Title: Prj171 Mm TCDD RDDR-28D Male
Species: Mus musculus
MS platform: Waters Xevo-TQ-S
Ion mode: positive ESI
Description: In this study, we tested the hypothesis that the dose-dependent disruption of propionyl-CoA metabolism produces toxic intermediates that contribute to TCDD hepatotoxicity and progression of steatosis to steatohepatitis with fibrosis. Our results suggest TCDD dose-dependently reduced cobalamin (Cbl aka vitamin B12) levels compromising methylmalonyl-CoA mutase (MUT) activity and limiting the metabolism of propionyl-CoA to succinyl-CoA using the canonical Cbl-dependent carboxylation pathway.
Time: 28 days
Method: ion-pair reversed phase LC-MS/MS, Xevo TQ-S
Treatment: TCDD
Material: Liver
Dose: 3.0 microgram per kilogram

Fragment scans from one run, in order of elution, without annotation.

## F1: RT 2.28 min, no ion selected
> 150.100 100
> 156.100 9
> 194.000 77
> 208.000 43

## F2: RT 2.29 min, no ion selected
> 150.100 100
> 156.100 3
> 194.000 88
> 208.000 19

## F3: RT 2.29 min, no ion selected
> 150.100 100
> 194.000 95
> 208.000 8

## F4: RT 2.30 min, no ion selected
> 150.100 100
> 156.100 5
> 194.000 69
> 208.000 87

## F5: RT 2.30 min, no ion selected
> 150.100 85
> 156.100 11
> 194.000 100
> 208.000 74

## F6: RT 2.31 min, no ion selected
> 150.100 89
> 156.100 7
> 194.000 100
> 208.000 33

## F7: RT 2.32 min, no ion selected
> 150.100 100
> 156.100 19
> 194.000 92
> 208.000 53

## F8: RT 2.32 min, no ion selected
> 150.100 100
> 156.100 19
> 194.000 97
> 208.000 41

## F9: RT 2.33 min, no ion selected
> 150.100 24
> 156.100 5
> 194.000 100
> 208.000 13

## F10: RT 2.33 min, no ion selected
> 150.100 28
> 156.100 10
> 194.000 100
> 208.000 10

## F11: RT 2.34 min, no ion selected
> 150.100 63
> 156.100 18
> 194.000 100

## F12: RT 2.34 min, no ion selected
> 150.100 65
> 156.100 17
> 194.000 100
> 208.000 10
